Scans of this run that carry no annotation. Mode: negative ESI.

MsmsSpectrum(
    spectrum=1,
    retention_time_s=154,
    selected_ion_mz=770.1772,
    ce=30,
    peaks=[(734.2086,100),(658.1453,21),(622.1746,3)]
)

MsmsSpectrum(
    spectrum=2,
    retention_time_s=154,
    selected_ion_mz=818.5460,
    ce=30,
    peaks=[(818.5359,5),(786.5245,3),(784.5942,2),(784.5472,100),(734.1990,5),(347.2592,3)]
)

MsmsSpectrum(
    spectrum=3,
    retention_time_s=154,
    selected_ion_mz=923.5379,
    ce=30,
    peaks=[(923.5451,100),(920.5858,1),(887.5577,2),(784.5602,1),(633.3410,1)]
)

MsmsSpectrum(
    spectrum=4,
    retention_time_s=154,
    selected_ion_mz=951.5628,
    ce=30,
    peaks=[(951.5707,100),(948.5404,1),(925.5550,1),(915.5956,1)]
)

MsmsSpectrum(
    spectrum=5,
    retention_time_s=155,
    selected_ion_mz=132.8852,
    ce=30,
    peaks=[(66.0069,100)]
)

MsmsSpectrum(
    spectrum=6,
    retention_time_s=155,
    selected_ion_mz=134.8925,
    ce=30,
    peaks=[(134.8941,14),(108.0366,100),(107.0350,22),(99.9248,44),(93.0278,29),(92.0245,9),(69.0277,3),(68.0247,5),(66.0189,9),(65.0149,12)]
)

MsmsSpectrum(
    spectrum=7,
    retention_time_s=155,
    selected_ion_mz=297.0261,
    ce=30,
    peaks=[(193.0202,81),(166.0028,50),(165.0243,30),(165.0122,40),(161.9704,49),(154.9335,62),(139.0179,27),(138.0136,68),(122.9989,69),(111.0039,65),(83.9904,11),(57.9753,100),(41.9988,10)]
)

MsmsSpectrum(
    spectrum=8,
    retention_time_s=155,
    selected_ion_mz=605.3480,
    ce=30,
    peaks=[(578.3394,96),(518.3254,4),(490.3248,100)]
)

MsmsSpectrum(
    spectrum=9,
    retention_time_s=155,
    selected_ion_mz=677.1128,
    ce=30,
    peaks=[(677.1126,100),(645.1637,5),(645.1404,7),(641.1328,52),(639.2124,2),(639.1574,4),(613.1633,2),(609.2034,6),(609.1746,2),(609.1305,2),(607.1674,6),(597.1500,10),(595.1794,2),(569.1378,6),(565.1868,3),(565.1188,41),(561.1624,3),(552.2541,3),(537.1385,3),(533.1647,12),(531.1487,3),(529.1335,2)]
)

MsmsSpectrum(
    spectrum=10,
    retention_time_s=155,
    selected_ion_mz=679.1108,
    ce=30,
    peaks=[(679.1118,100),(643.2384,4),(643.1995,22),(643.1398,32),(641.1621,3),(641.1261,24),(629.4228,5),(609.1201,2),(599.1565,2),(599.1315,2),(597.1593,10),(580.3025,2),(567.1199,43),(565.1188,31),(539.1387,1),(539.1147,3),(537.1285,4),(531.1755,4),(410.3134,9)]
)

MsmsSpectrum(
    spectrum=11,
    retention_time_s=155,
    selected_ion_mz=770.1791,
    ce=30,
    peaks=[(770.1874,3),(734.2094,100),(658.1408,18),(622.1660,3)]
)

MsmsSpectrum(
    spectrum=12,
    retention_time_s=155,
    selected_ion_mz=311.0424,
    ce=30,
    peaks=[(267.0525,6),(194.0033,14),(193.0198,40),(166.0130,9),(166.0025,48),(165.0244,59),(154.0640,13),(150.0113,79),(139.0185,12),(138.0137,81),(134.0461,33),(123.0031,26),(111.0008,66),(96.9892,27),(57.9752,100),(41.9981,36)]
)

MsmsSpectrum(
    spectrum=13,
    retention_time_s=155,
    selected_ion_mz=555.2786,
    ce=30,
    peaks=[(555.2829,100),(225.0063,1)]
)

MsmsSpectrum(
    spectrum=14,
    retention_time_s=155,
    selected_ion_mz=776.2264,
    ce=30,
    peaks=[(776.2350,56),(740.3140,3),(740.2596,100),(740.2229,15),(738.2269,21),(730.4617,18),(664.1926,65),(664.1733,9),(663.1759,9),(628.2228,47),(627.2240,22),(627.1920,25),(565.1323,8),(555.1902,24),(540.2622,3)]
)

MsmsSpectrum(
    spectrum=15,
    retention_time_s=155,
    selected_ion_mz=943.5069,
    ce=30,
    peaks=[(943.5130,100),(941.5018,1),(907.5394,1)]
)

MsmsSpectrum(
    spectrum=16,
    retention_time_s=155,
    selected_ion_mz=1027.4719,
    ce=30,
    peaks=[(1027.4788,7),(991.4767,9),(971.5353,4),(945.5970,2),(945.5272,100),(94.9258,3),(92.9281,2)]
)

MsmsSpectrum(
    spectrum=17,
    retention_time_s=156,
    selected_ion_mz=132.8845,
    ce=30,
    peaks=[(132.8850,100),(97.9347,97)]
)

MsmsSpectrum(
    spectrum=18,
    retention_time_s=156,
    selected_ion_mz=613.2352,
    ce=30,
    peaks=[(555.3224,3),(555.2808,100),(356.9818,10)]
)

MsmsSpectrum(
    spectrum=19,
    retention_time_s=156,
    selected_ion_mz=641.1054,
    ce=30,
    peaks=[(614.3007,11),(614.2676,16),(555.2695,38),(355.1195,16),(253.0830,24),(230.0667,26),(148.0046,100),(130.8860,2)]
)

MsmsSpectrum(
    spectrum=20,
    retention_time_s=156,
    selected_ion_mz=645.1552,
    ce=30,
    peaks=[(645.1577,100),(609.1826,29),(607.1818,32),(577.1570,1),(575.1518,2),(565.1897,5),(563.1897,6),(549.1699,1),(537.1961,1),(535.1899,2),(533.1672,49),(532.1641,2),(531.1653,53),(505.1784,2),(503.1664,2)]
)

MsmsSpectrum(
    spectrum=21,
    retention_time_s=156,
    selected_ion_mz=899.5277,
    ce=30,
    peaks=[(899.5236,100),(896.6517,1),(849.6113,3),(829.6101,2),(815.6039,3),(645.1582,17),(609.1891,8),(609.1708,1),(609.1593,1),(607.1898,8),(607.1716,1),(607.1447,1),(565.2040,1),(563.1931,1),(535.1956,3),(533.1635,8),(531.2585,1),(531.1619,10)]
)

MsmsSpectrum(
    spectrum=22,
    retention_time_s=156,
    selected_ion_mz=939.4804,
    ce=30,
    peaks=[(939.4855,100),(925.6296,1),(925.5885,1),(925.5546,8),(925.5200,1),(903.5214,1),(889.5832,1),(655.3338,1),(397.1266,1),(275.2031,1)]
)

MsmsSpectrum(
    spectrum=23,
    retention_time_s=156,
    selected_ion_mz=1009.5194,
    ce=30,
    peaks=[(1009.5198,100),(973.5559,3),(973.5243,2),(973.4849,5),(971.4981,16),(939.4982,6),(939.4740,8)]
)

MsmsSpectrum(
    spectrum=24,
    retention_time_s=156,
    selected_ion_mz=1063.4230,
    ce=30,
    peaks=[(607.1748,26),(132.8826,12),(130.8882,100),(129.8877,4),(128.8948,38),(92.9259,7),(55.9751,13)]
)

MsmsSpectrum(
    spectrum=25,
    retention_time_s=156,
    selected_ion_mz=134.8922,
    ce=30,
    peaks=[(134.8945,41),(108.0370,100),(107.0364,21),(99.9282,93),(93.0274,55),(92.0269,20),(81.0260,4),(69.0294,4),(68.0287,9),(67.0088,2),(66.0173,30),(65.0141,18)]
)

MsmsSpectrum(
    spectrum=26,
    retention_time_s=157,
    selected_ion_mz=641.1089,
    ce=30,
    peaks=[(614.3111,35),(550.2935,100),(526.2884,33),(462.2990,61),(384.0098,46),(303.2383,33),(148.0063,69),(130.8858,16)]
)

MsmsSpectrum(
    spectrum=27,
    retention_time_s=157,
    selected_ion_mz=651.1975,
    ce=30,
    peaks=[(615.2226,100),(613.2269,53),(415.1404,2),(358.9840,11),(356.9805,3)]
)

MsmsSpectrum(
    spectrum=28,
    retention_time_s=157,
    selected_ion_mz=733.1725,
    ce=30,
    peaks=[(733.1762,6),(681.4586,4),(124.9905,100)]
)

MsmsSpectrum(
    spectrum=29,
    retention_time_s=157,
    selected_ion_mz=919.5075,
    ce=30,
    peaks=[(919.5137,100),(883.5449,1),(883.5106,1),(673.3459,1),(379.1243,1)]
)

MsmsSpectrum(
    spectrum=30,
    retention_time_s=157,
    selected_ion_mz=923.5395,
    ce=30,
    peaks=[(923.5452,100),(920.6019,1),(919.5173,1),(887.5715,1),(887.5289,1),(633.3630,1)]
)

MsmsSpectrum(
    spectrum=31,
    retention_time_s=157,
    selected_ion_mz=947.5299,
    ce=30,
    peaks=[(947.5365,100),(941.4965,2),(909.5506,1),(887.5709,2),(633.3436,1)]
)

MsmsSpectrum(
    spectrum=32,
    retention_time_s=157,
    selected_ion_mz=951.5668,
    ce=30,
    peaks=[(951.5734,100),(947.5730,3),(947.5299,6),(947.4776,1),(915.6084,1),(653.3820,1),(635.3614,1),(397.1200,1)]
)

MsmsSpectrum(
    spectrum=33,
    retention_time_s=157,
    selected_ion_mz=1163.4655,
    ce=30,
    peaks=[(1163.4705,100),(555.2805,93)]
)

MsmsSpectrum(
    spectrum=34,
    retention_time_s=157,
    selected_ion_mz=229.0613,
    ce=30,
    peaks=[(227.0521,43),(226.8988,29),(225.9465,29),(225.7489,65),(224.7849,57),(224.1854,100),(223.7801,71),(222.1321,71),(221.9188,28),(221.2660,43),(46.9964,26)]
)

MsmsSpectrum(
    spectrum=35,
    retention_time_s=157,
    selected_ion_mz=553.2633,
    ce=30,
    peaks=[(553.2618,100),(428.0702,1),(300.0650,1),(286.0617,1),(286.0400,1),(225.0056,2)]
)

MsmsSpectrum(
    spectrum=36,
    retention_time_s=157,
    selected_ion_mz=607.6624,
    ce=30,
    peaks=[(607.6708,5),(564.1910,6),(563.1860,7),(533.1718,2),(533.1543,3),(532.1674,61),(531.1664,100),(504.1706,2),(503.1681,3)]
)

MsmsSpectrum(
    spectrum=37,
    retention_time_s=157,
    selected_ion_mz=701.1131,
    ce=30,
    peaks=[(701.1089,66),(665.1869,10),(665.1425,22),(643.1637,26),(638.1393,4),(629.1732,13),(625.0731,9),(607.1871,8),(607.1525,4),(591.1230,25),(589.1663,6),(561.1647,3),(546.1535,8),(531.1721,16),(503.1838,10),(92.9267,100)]
)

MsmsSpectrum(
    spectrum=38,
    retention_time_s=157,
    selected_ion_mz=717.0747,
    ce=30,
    peaks=[(667.4697,7),(643.1473,100),(607.1577,17),(108.9033,3)]
)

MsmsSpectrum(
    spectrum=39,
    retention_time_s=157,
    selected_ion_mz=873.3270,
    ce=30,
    peaks=[(873.3386,56),(265.1451,100)]
)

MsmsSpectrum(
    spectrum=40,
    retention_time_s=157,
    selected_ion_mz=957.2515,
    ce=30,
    peaks=[(897.5403,100),(897.4996,67),(692.2028,42),(674.1827,17),(645.1378,36),(609.1649,8),(397.1340,13),(349.1166,6),(275.2062,5),(224.0667,10)]
)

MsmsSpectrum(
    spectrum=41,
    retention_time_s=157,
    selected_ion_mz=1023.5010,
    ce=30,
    peaks=[(1023.5155,100),(987.5542,10),(987.5227,11),(969.5296,4),(713.3454,6),(397.1130,4),(315.1963,4),(134.8829,4)]
)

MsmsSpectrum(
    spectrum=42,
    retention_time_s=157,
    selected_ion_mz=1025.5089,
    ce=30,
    peaks=[(1025.5176,100),(1023.5338,1),(1022.2166,1),(989.5522,2),(989.4938,4),(987.5029,1),(971.5525,3),(971.5116,4),(713.3404,2),(695.3302,2),(687.3416,2),(415.1414,2),(397.1321,3),(315.1921,2),(301.2198,1),(275.1990,1)]
)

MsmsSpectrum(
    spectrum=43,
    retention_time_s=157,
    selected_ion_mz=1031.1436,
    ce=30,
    peaks=[(1025.5101,66),(422.9752,100),(422.9507,15)]
)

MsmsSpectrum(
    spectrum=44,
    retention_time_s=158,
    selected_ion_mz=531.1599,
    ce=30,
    peaks=[(531.1669,100),(495.2211,4),(483.2760,2),(481.3490,1),(481.3129,10),(451.1922,1),(267.0615,1),(256.2310,4),(255.2260,4),(244.0740,2),(148.0074,1)]
)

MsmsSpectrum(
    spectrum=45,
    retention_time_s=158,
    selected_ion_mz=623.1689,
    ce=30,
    peaks=[(623.1739,100),(587.2073,1),(587.1826,1),(585.2068,1),(585.1724,1),(579.2450,1),(579.1910,1),(547.1559,1),(520.1737,1),(519.1605,2),(461.0040,1),(356.9834,1)]
)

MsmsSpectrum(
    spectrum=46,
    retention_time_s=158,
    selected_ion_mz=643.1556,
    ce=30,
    peaks=[(643.1597,91),(607.1825,65),(575.1559,3),(563.1931,12),(535.1953,3),(531.1663,100),(503.1698,4)]
)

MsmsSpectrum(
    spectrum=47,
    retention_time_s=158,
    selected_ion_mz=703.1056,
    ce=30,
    peaks=[(703.1021,58),(667.2653,6),(667.1576,100),(665.1301,14),(643.1620,4),(635.1442,8),(629.4244,4),(627.0883,12),(623.1849,13),(609.1185,32),(608.1006,8),(607.1893,36),(607.1609,6),(593.1186,6),(591.1743,15),(591.1401,26),(563.2070,8),(561.1724,6),(531.1836,16),(531.1559,16),(94.9239,30),(92.9279,17)]
)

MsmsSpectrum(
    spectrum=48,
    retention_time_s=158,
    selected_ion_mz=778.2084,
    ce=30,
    peaks=[(742.2337,6),(643.1598,100),(607.1786,10),(531.1641,4),(134.0463,3)]
)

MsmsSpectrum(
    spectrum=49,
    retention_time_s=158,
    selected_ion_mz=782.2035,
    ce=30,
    peaks=[(744.2361,4),(744.1232,2),(732.4670,2),(732.4348,4),(647.1912,35),(647.1508,100),(647.1113,2),(646.1246,6),(643.1281,6),(609.2023,28),(607.1615,6),(174.0455,4),(140.9839,3),(134.0482,3),(57.9761,6)]
)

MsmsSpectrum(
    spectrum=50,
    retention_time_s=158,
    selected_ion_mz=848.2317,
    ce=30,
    peaks=[(814.6058,8),(814.5738,3),(812.3464,5),(812.2325,8),(804.2575,82),(804.2214,13),(798.5390,20),(607.1775,100),(531.1734,15),(531.1546,4),(196.0658,3),(196.0585,13),(166.0561,4),(166.0464,6),(148.0373,5),(97.0311,4)]
)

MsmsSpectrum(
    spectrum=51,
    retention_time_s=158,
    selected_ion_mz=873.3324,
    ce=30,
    peaks=[(823.5860,8),(265.1474,100)]
)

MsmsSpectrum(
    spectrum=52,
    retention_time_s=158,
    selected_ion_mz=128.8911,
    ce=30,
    peaks=[(128.8937,100)]
)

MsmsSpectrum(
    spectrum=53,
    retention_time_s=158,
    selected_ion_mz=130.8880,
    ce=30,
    peaks=[(130.8866,100)]
)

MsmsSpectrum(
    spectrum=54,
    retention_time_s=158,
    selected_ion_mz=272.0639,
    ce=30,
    peaks=[(193.0224,21),(175.0067,100),(172.0272,7),(155.0242,3),(147.0087,10),(141.0151,10),(137.0100,4),(98.9913,2),(97.0242,2)]
)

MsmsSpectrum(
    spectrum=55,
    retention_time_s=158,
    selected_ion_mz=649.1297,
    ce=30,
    peaks=[(613.2454,37),(613.2231,99),(613.1728,4),(611.1911,100),(577.2440,5),(577.2220,7),(567.1871,5),(539.2186,7),(535.2050,4),(535.1694,59),(535.1271,7),(534.1577,26),(531.1481,7),(503.1479,7),(356.9957,41),(201.1495,15)]
)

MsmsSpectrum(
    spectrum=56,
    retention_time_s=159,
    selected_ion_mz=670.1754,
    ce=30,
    peaks=[(620.4264,2),(610.1778,40),(609.1939,8),(578.1741,3),(578.1479,4),(566.2074,11),(536.1907,4),(535.1741,4),(534.1716,100),(533.1660,24),(532.1722,7),(61.9897,10)]
)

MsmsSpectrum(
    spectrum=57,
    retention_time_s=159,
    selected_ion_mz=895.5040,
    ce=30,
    peaks=[(895.5164,100),(859.5519,4),(397.1538,1),(379.1404,1)]
)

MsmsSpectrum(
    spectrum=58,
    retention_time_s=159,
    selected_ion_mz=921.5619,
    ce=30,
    peaks=[(895.5496,56),(885.5414,52),(861.5840,21),(861.5529,100),(861.5278,41),(657.3538,24),(655.3316,48),(633.3231,86),(625.3225,24),(607.3137,52),(379.1294,23)]
)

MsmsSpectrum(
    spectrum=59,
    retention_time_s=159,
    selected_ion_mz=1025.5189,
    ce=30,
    peaks=[(1025.5251,100),(1022.2463,1),(1007.5212,2),(989.5882,1),(973.5455,1),(971.5704,1),(971.5401,2),(971.5200,2),(955.5246,1),(921.5169,1),(695.3212,1),(673.3421,1),(415.1414,1),(397.1338,2),(315.2020,2),(289.1784,1),(275.1942,1)]
)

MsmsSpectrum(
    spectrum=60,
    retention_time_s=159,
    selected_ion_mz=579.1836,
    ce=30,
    peaks=[(552.3416,24),(552.3159,32),(543.2103,82),(529.3005,16),(505.2125,30),(503.1580,15),(464.3113,7),(464.2999,44),(463.2884,7),(454.1562,29),(307.1899,12),(306.9768,27),(304.9803,100),(302.9894,59),(289.1774,17),(286.9696,40),(229.9483,10),(177.9758,9),(177.9627,9),(141.0540,16)]
)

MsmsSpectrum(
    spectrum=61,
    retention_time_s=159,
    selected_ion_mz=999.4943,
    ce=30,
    peaks=[(996.3254,23),(981.5011,17),(981.4674,31),(961.5032,18),(945.5037,100),(925.4189,15),(913.4049,15),(695.3318,21),(687.3206,28),(673.3528,32),(669.3210,22),(415.1570,14),(397.1312,33),(315.1869,12),(289.1803,41),(275.2094,16)]
)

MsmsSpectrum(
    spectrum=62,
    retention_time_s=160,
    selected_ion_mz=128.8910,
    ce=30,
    peaks=[(128.8947,100)]
)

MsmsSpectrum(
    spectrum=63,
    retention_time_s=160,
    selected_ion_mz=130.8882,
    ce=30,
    peaks=[(130.8884,100)]
)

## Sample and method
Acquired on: ABI Sciex 6600 TripleTOF
Method: HILIC, negative mode
Run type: pooled QC
Run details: material: Holobiont; sample source: holobiont; chromatography: HILIC; ACQUITY UPLC BEH Amide (100 x 2.1mm,1.7um)
Dataset: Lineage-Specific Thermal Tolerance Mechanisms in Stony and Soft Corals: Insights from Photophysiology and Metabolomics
